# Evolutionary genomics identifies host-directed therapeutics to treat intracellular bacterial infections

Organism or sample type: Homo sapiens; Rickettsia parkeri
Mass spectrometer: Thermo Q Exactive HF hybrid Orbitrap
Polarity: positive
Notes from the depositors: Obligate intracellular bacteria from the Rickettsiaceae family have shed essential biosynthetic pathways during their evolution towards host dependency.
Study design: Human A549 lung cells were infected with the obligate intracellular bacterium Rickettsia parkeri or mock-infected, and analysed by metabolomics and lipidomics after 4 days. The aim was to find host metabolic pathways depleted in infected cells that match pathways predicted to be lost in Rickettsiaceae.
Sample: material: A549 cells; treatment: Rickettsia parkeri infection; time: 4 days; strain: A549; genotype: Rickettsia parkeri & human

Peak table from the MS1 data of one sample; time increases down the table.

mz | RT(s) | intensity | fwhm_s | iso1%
141.962 | 102 | 3.3e5 | 2 | -
96.961 | 102 | 2.6e5 | 5 | -
300.915 | 102 | 2.6e5 | 6 | -
143.981 | 102 | 2.6e5 | 6 | -
217.105 | 102 | 2.2e5 | 6 | -
130.051 | 103 | 3.6e5 | 7 | -
246.243 | 103 | 2.7e5 | 7 | -
337.874 | 103 | 2.4e5 | 9 | -
112.956 | 104 | 2.5e5 | 28 | -
131.135 | 104 | 3.3e5 | 8 | -
90.507 | 104 | 3.0e5 | 9 | -
160.949 | 104 | 2.5e5 | 3 | -
201.196 | 105 | 2.8e5 | 11 | -
239.149 | 105 | 1.5e6 | 4 | -
243.002 | 105 | 7.4e5 | 11 | -
276.897 | 105 | 4.9e5 | 20 | -
275.876 | 105 | 2.7e5 | 20 | -
116.972 | 105 | 2.7e5 | 8 | -
203.971 | 106 | 1.8e6 | 35 | -
322.306 | 106 | 1.7e6 | 7 | 26
171.993 | 106 | 1.4e6 | 7 | -
130.966 | 106 | 1.3e6 | 35 | -
256.175 | 106 | 1.2e6 | 8 | -
130.577 | 106 | 1.0e6 | 2 | -
129.743 | 106 | 9.6e5 | 2 | -
301.913 | 106 | 6.2e5 | 20 | -
235.091 | 106 | 4.6e5 | 3 | -
170.985 | 106 | 4.5e5 | 4 | -
244.998 | 106 | 4.0e5 | 13 | -
352.867 | 106 | 2.8e5 | 3 | -
205.969 | 106 | 2.8e5 | 24 | -
98.013 | 106 | 2.5e5 | 4 | -
200.979 | 106 | 7.6e5 | 34 | -
362.895 | 106 | 4.9e5 | 15 | -
258.886 | 106 | 4.6e5 | 8 | -
182.022 | 106 | 3.7e5 | 6 | -
176.959 | 106 | 6.4e5 | 34 | -
197.980 | 107 | 1.3e6 | 35 | -
100.932 | 107 | 3.4e5 | 10 | -
160.949 | 107 | 2.3e5 | 28 | -
140.054 | 108 | 2.6e5 | 5 | -
99.012 | 108 | 2.4e5 | 4 | -
77.039 | 108 | 3.3e5 | 4 | -
130.185 | 108 | 2.4e6 | 2 | 11
129.742 | 108 | 3.8e5 | 3 | -
123.964 | 108 | 3.0e5 | 40 | -
90.507 | 108 | 2.6e5 | 3 | -
161.970 | 108 | 2.4e5 | 6 | -
357.929 | 108 | 2.4e5 | 10 | -
130.170 | 109 | 1.1e6 | 5 | -
300.202 | 109 | 6.9e5 | 7 | -
352.867 | 109 | 3.2e5 | 13 | -
130.134 | 109 | 1.2e6 | 2 | -
152.995 | 109 | 2.7e5 | 5 | -
174.957 | 109 | 2.4e5 | 9 | -
173.960 | 109 | 2.2e5 | 13 | -
206.102 | 110 | 2.3e5 | 7 | -
217.986 | 110 | 3.4e5 | 30 | -
289.890 | 110 | 2.6e5 | 5 | -
110.522 | 110 | 6.9e5 | 7 | -
214.077 | 110 | 4.6e5 | 8 | -
77.999 | 110 | 2.4e5 | 5 | -
77.039 | 111 | 3.1e5 | 5 | -
122.096 | 112 | 9.3e5 | 10 | -
344.228 | 112 | 3.8e5 | 6 | -
136.062 | 112 | 1.3e6 | 41 | -
182.976 | 112 | 3.5e5 | 5 | -
398.021 | 112 | 3.1e5 | 6 | -
300.092 | 113 | 5.0e5 | 13 | -
169.069 | 113 | 4.4e5 | 27 | -
120.081 | 113 | 4.6e5 | 5 | -
182.995 | 113 | 3.4e5 | 6 | -
388.254 | 113 | 2.6e5 | 6 | -
144.989 | 113 | 2.2e5 | 21 | -
198.978 | 113 | 6.1e5 | 35 | -
180.102 | 114 | 2.1e6 | 7 | 12
158.949 | 114 | 1.6e6 | 36 | -
316.903 | 114 | 1.4e6 | 30 | -
131.930 | 114 | 4.7e5 | 41 | -
182.190 | 115 | 1.9e6 | 12 | 14
415.011 | 115 | 3.0e5 | 9 | -
128.143 | 115 | 2.6e5 | 11 | -
92.037 | 115 | 2.2e5 | 95 | -
214.101 | 115 | 4.8e5 | 5 | -
99.014 | 115 | 3.6e5 | 5 | -
129.139 | 116 | 2.5e5 | 6 | -
214.101 | 117 | 4.1e5 | 4 | -
110.522 | 117 | 5.9e5 | 2 | -
150.055 | 119 | 1.5e6 | 25 | -
142.991 | 119 | 4.0e5 | 5 | -
182.975 | 119 | 3.4e5 | 16 | -
196.159 | 119 | 2.8e5 | 11 | -
144.975 | 119 | 2.4e5 | 12 | -
100.076 | 120 | 2.4e6 | 10 | -
176.092 | 120 | 3.5e5 | 16 | -
80.050 | 120 | 1.4e6 | 4 | -
242.011 | 120 | 4.0e5 | 7 | -
182.994 | 120 | 3.0e5 | 12 | -
196.180 | 120 | 2.5e5 | 28 | -
110.522 | 120 | 5.1e5 | 4 | -
160.097 | 120 | 4.0e5 | 7 | -
77.039 | 121 | 3.0e5 | 8 | -
214.100 | 122 | 4.7e5 | 8 | -
142.991 | 122 | 3.4e5 | 3 | -
158.081 | 122 | 2.4e5 | 15 | -
77.039 | 123 | 2.5e5 | 2 | -
83.060 | 124 | 1.3e6 | 9 | -
111.020 | 124 | 1.2e6 | 33 | -
142.991 | 124 | 3.4e5 | 17 | -
142.962 | 125 | 3.7e5 | 30 | -
99.014 | 125 | 2.7e5 | 7 | -
80.049 | 125 | 1.5e6 | 14 | -
113.964 | 126 | 2.2e6 | 2 | -
246.243 | 126 | 3.6e5 | 14 | 16
84.081 | 126 | 8.0e5 | 5 | -
77.039 | 126 | 2.9e5 | 7 | -
100.076 | 127 | 2.0e6 | 2 | -
148.097 | 127 | 2.4e5 | 25 | -
100.076 | 127 | 2.4e6 | 6 | -
199.971 | 127 | 2.9e5 | 2 | -
182.977 | 127 | 2.5e5 | 5 | -
146.081 | 128 | 4.4e5 | 7 | -
83.060 | 129 | 1.4e6 | 18 | -
60.045 | 129 | 1.1e6 | 35 | -
110.522 | 129 | 5.6e5 | 8 | -
86.060 | 129 | 5.0e5 | 7 | -
196.159 | 129 | 2.7e5 | 30 | -
182.977 | 129 | 2.4e5 | 6 | -
214.100 | 130 | 4.9e5 | 33 | -
134.081 | 131 | 1.0e6 | 19 | -
110.522 | 131 | 5.0e5 | 7 | -
106.086 | 131 | 4.2e5 | 20 | -
182.994 | 132 | 2.3e5 | 3 | -
214.080 | 132 | 5.8e5 | 5 | -
114.091 | 134 | 1.2e6 | 11 | -
183.985 | 134 | 2.6e5 | 14 | -
350.010 | 134 | 4.4e5 | 23 | -
281.095 | 134 | 2.5e5 | 7 | -
214.077 | 134 | 5.9e5 | 70 | -
77.039 | 134 | 4.3e5 | 5 | -
214.102 | 135 | 4.4e5 | 29 | -
182.994 | 137 | 2.7e5 | 6 | -
182.994 | 137 | 2.4e5 | 5 | -
100.076 | 137 | 2.5e6 | 4 | -
328.041 | 137 | 3.3e5 | 31 | -
322.991 | 137 | 2.9e5 | 18 | -
316.212 | 138 | 5.1e5 | 9 | 20
130.068 | 138 | 2.7e5 | 10 | -
113.964 | 138 | 2.2e6 | 25 | -
110.522 | 138 | 4.8e5 | 13 | -
84.081 | 139 | 8.8e5 | 27 | -
182.976 | 139 | 3.1e5 | 12 | -
176.065 | 139 | 2.8e5 | 7 | -
272.185 | 139 | 3.7e5 | 8 | -
128.071 | 139 | 2.4e5 | 10 | -
271.020 | 140 | 6.1e5 | 32 | -
182.977 | 140 | 2.4e5 | 5 | -
112.018 | 140 | 4.2e5 | 31 | -
114.066 | 140 | 2.8e5 | 34 | -
74.060 | 141 | 3.6e5 | 4 | -
214.080 | 142 | 4.4e5 | 4 | -
142.134 | 142 | 2.5e6 | 11 | 9
139.988 | 144 | 2.1e6 | 52 | -
83.060 | 144 | 1.2e6 | 2 | -
182.994 | 145 | 2.4e5 | 7 | -
97.969 | 146 | 1.6e6 | 46 | -
102.055 | 146 | 2.5e6 | 3 | -
326.920 | 146 | 2.3e5 | 23 | -
83.060 | 147 | 1.4e6 | 3 | -
136.062 | 147 | 1.1e6 | 3 | -
72.044 | 147 | 2.5e5 | 55 | -
105.954 | 147 | 2.2e5 | 31 | -
318.886 | 148 | 5.0e5 | 21 | -
218.212 | 148 | 2.3e5 | 16 | -
77.039 | 149 | 2.7e5 | 5 | -
144.138 | 149 | 7.3e5 | 11 | 9
136.112 | 149 | 2.9e5 | 10 | -
102.055 | 151 | 2.1e6 | 2 | -
95.086 | 151 | 2.9e5 | 26 | -
80.049 | 152 | 1.5e6 | 20 | -
190.053 | 152 | 4.8e5 | 18 | -
110.522 | 152 | 3.3e5 | 12 | -
425.973 | 152 | 3.1e5 | 19 | -
176.065 | 152 | 2.9e5 | 5 | -
182.976 | 152 | 2.7e5 | 13 | -
183.985 | 152 | 2.5e5 | 7 | -
100.076 | 153 | 2.6e6 | 8 | -
113.964 | 153 | 1.8e6 | 5 | -
136.062 | 153 | 1.4e6 | 9 | -
330.916 | 153 | 4.2e5 | 22 | -
116.071 | 153 | 9.1e5 | 46 | -
142.991 | 153 | 3.4e5 | 17 | -
174.185 | 154 | 6.0e5 | 15 | 16
176.082 | 154 | 2.7e5 | 12 | -
147.047 | 155 | 3.5e5 | 6 | -
142.962 | 156 | 2.6e5 | 9 | -
187.144 | 156 | 2.4e5 | 8 | -
84.081 | 157 | 7.8e5 | 6 | -
77.039 | 157 | 2.6e5 | 4 | -
299.101 | 158 | 3.7e5 | 8 | -
80.049 | 158 | 1.5e6 | 5 | -
83.060 | 158 | 1.3e6 | 10 | -
136.062 | 158 | 1.3e6 | 13 | -
111.020 | 158 | 7.2e5 | 32 | -
193.959 | 158 | 4.1e5 | 16 | -
214.099 | 159 | 4.1e5 | 16 | -
77.039 | 159 | 2.6e5 | 2 | -
100.076 | 159 | 2.1e6 | 3 | -
113.964 | 160 | 1.5e6 | 6 | -
189.160 | 161 | 2.8e5 | 12 | -
83.060 | 161 | 1.2e6 | 3 | -
88.076 | 162 | 6.4e5 | 3 | -
86.096 | 162 | 1.0e6 | 12 | -
77.039 | 162 | 2.4e5 | 5 | -
160.964 | 163 | 8.6e5 | 17 | -
216.095 | 163 | 2.3e5 | 2 | -
333.930 | 163 | 2.6e5 | 11 | -
177.073 | 163 | 3.9e5 | 12 | -
130.068 | 163 | 3.5e5 | 12 | -
191.962 | 164 | 1.3e6 | 17 | -
159.047 | 164 | 1.2e6 | 19 | -
87.026 | 164 | 6.6e5 | 22 | -
192.138 | 164 | 3.4e5 | 203 | -
273.020 | 164 | 2.7e5 | 32 | -
84.081 | 164 | 7.9e5 | 6 | 9
125.107 | 164 | 4.6e5 | 18 | -
110.522 | 165 | 2.9e5 | 26 | -
83.060 | 165 | 1.6e6 | 5 | -
114.091 | 165 | 1.2e6 | 8 | -
128.143 | 165 | 2.2e5 | 5 | -
114.055 | 165 | 8.9e5 | 8 | 11
340.075 | 165 | 3.0e5 | 11 | -
232.988 | 165 | 2.3e5 | 14 | -
132.066 | 166 | 9.4e5 | 8 | -
130.069 | 166 | 3.5e5 | 12 | -
310.147 | 168 | 4.5e5 | 8 | -
299.048 | 168 | 2.7e5 | 14 | -
309.151 | 168 | 2.3e5 | 8 | -
214.080 | 168 | 4.5e5 | 7 | -
77.039 | 169 | 3.0e5 | 3 | -
214.101 | 170 | 4.3e5 | 25 | -
177.073 | 170 | 3.1e5 | 7 | -
130.159 | 170 | 1.9e6 | 20 | -
113.964 | 170 | 1.4e6 | 66 | -
336.144 | 170 | 2.4e5 | 9 | -
138.995 | 172 | 2.5e6 | 11 | -
83.060 | 172 | 1.2e6 | 10 | -
114.091 | 172 | 1.1e6 | 5 | -
331.063 | 172 | 1.0e6 | 12 | -
138.091 | 172 | 7.9e5 | 12 | 11
219.080 | 172 | 4.5e5 | 28 | -
180.138 | 172 | 3.0e5 | 13 | -
110.065 | 172 | 1.8e6 | 11 | 8
123.096 | 172 | 3.5e5 | 11 | -
414.083 | 172 | 3.4e5 | 17 | -
80.049 | 174 | 1.5e6 | 10 | -
423.106 | 174 | 8.5e5 | 10 | -
245.186 | 174 | 4.1e5 | 13 | -
84.081 | 175 | 8.2e5 | 12 | -
77.039 | 175 | 3.0e5 | 7 | -
214.080 | 175 | 4.2e5 | 6 | -
114.091 | 176 | 1.1e6 | 7 | -
316.019 | 176 | 3.7e5 | 10 | -
98.512 | 176 | 1.4e6 | 13 | -
280.043 | 176 | 8.2e5 | 14 | -
132.102 | 177 | 2.5e6 | 9 | 9
60.045 | 177 | 1.1e6 | 18 | -
103.956 | 177 | 3.2e5 | 30 | -
72.044 | 177 | 2.6e5 | 18 | -
321.069 | 177 | 1.1e6 | 13 | -
146.154 | 177 | 9.0e5 | 17 | -
72.081 | 177 | 5.9e5 | 85 | -
323.069 | 177 | 2.6e5 | 9 | -
116.071 | 178 | 7.8e5 | 33 | -
89.507 | 178 | 3.7e5 | 23 | -
236.053 | 179 | 3.5e5 | 13 | -
100.076 | 179 | 1.9e6 | 3 | -
214.100 | 179 | 4.5e5 | 22 | -
414.046 | 180 | 3.5e5 | 11 | -
83.060 | 181 | 1.3e6 | 3 | -
192.069 | 181 | 2.4e5 | 9 | -
114.091 | 181 | 1.3e6 | 11 | -
98.512 | 181 | 1.0e6 | 28 | -
100.076 | 181 | 2.6e6 | 5 | -
60.045 | 181 | 1.1e6 | 5 | 5
178.033 | 181 | 6.0e5 | 19 | -
84.044 | 181 | 3.3e5 | 21 | -
196.178 | 181 | 2.8e5 | 3 | -
119.126 | 181 | 2.4e5 | 24 | -
84.081 | 183 | 7.8e5 | 7 | -
119.039 | 184 | 2.7e5 | 6 | -
306.960 | 185 | 4.9e5 | 19 | -
100.076 | 186 | 2.5e6 | 2 | -
88.112 | 186 | 7.7e5 | 51 | -
130.032 | 186 | 4.3e5 | 17 | -
275.962 | 186 | 2.6e5 | 18 | -
135.102 | 186 | 8.0e5 | 9 | 9
116.107 | 186 | 3.7e5 | 97 | -
270.983 | 186 | 5.2e5 | 18 | 13
100.076 | 188 | 2.6e6 | 2 | -
138.995 | 188 | 2.3e6 | 33 | -
139.963 | 188 | 3.9e5 | 35 | -
80.049 | 188 | 1.5e6 | 12 | -
60.045 | 188 | 1.0e6 | 6 | -
338.342 | 188 | 8.3e5 | 45 | -
316.989 | 188 | 2.8e5 | 11 | -
148.043 | 188 | 2.3e5 | 7 | -
136.062 | 189 | 1.4e6 | 22 | -
318.886 | 189 | 2.7e5 | 39 | -
77.039 | 190 | 3.3e5 | 5 | -
251.139 | 191 | 2.4e5 | 10 | 22
214.080 | 192 | 3.7e5 | 9 | -
114.091 | 193 | 1.1e6 | 5 | -
77.039 | 194 | 2.3e5 | 5 | -
61.040 | 195 | 1.0e6 | 5 | -
114.128 | 195 | 4.1e5 | 19 | -
174.149 | 195 | 3.7e5 | 9 | -
156.138 | 196 | 5.0e5 | 9 | 12
136.062 | 196 | 1.3e6 | 5 | -
139.050 | 197 | 3.6e5 | 2 | -
315.064 | 198 | 1.1e6 | 12 | -
136.062 | 199 | 1.4e6 | 3 | -
61.040 | 199 | 1.0e6 | 2 | -
158.154 | 199 | 2.9e5 | 50 | -
77.039 | 199 | 2.3e5 | 2 | -
83.060 | 199 | 1.3e6 | 7 | -
224.201 | 199 | 3.1e5 | 183 | -
493.148 | 199 | 2.6e5 | 6 | 21
212.164 | 199 | 2.4e5 | 3 | -
202.123 | 199 | 2.3e5 | 149 | -
242.100 | 200 | 1.7e6 | 12 | -
214.100 | 200 | 4.5e5 | 29 | -
60.045 | 201 | 1.1e6 | 15 | -
80.049 | 201 | 1.5e6 | 20 | -
246.114 | 201 | 3.6e5 | 9 | -
100.076 | 202 | 2.4e6 | 3 | -
310.014 | 202 | 5.3e5 | 13 | 15
101.107 | 202 | 3.1e5 | 29 | -
202.107 | 202 | 5.2e5 | 13 | 11
247.075 | 203 | 5.3e5 | 15 | -
214.105 | 203 | 2.2e5 | 7 | -
103.956 | 203 | 2.4e5 | 18 | -
222.122 | 204 | 3.5e5 | 12 | -
83.060 | 204 | 1.4e6 | 3 | -
77.039 | 204 | 2.7e5 | 8 | -
214.102 | 205 | 4.6e5 | 18 | -
214.080 | 205 | 3.8e5 | 4 | -
123.055 | 206 | 1.5e6 | 2 | -
100.076 | 206 | 2.5e6 | 3 | -
114.091 | 206 | 1.2e6 | 12 | -
116.071 | 206 | 1.1e6 | 22 | -
231.170 | 206 | 8.7e5 | 9 | 14
88.076 | 206 | 7.3e5 | 45 | -
680.480 | 206 | 2.5e5 | 40 | -
206.102 | 206 | 2.2e5 | 80 | -
196.160 | 207 | 3.1e5 | 34 | -
72.044 | 207 | 2.4e5 | 57 | -
186.113 | 208 | 2.5e5 | 17 | -
110.020 | 208 | 1.6e6 | 3 | -
83.060 | 208 | 1.4e6 | 7 | -
162.076 | 209 | 9.6e5 | 92 | -
135.102 | 209 | 8.2e5 | 80 | -
300.290 | 209 | 7.9e5 | 22 | -
103.131 | 209 | 6.1e5 | 6 | -
537.535 | 209 | 3.2e5 | 97 | -
120.081 | 209 | 3.0e5 | 9 | -
276.984 | 209 | 2.8e5 | 15 | -
331.915 | 209 | 4.7e5 | 18 | -
282.120 | 209 | 2.6e5 | 13 | -
100.039 | 210 | 3.0e5 | 13 | -
237.123 | 210 | 2.5e6 | 8 | 13
140.054 | 210 | 3.6e5 | 11 | -
98.512 | 211 | 7.2e5 | 13 | -
110.020 | 211 | 1.5e6 | 4 | -
196.161 | 211 | 2.2e5 | 11 | -
100.076 | 212 | 2.5e6 | 7 | -
136.062 | 212 | 1.6e6 | 21 | -
116.071 | 212 | 1.1e6 | 5 | -
229.012 | 212 | 4.7e5 | 16 | -
152.071 | 212 | 2.8e5 | 17 | -
565.567 | 212 | 2.6e5 | 5 | -
60.045 | 212 | 9.9e5 | 12 | -
84.081 | 212 | 8.7e5 | 26 | -
77.039 | 212 | 3.0e5 | 5 | -
204.086 | 213 | 3.0e5 | 19 | -
170.081 | 214 | 1.8e6 | 27 | -
114.091 | 214 | 1.2e6 | 6 | -
250.128 | 214 | 5.0e5 | 19 | -
77.039 | 214 | 2.7e5 | 4 | -
110.020 | 216 | 1.4e6 | 11 | -
100.076 | 216 | 2.3e6 | 3 | -
208.154 | 216 | 2.4e5 | 36 | -
116.071 | 218 | 1.0e6 | 5 | -
153.139 | 218 | 2.3e5 | 22 | -
214.105 | 220 | 2.2e5 | 18 | -
114.091 | 221 | 1.1e6 | 5 | -
77.039 | 222 | 2.8e5 | 5 | -
119.126 | 223 | 9.8e5 | 2 | -
98.512 | 224 | 6.8e5 | 8 | -
214.102 | 224 | 4.8e5 | 12 | -
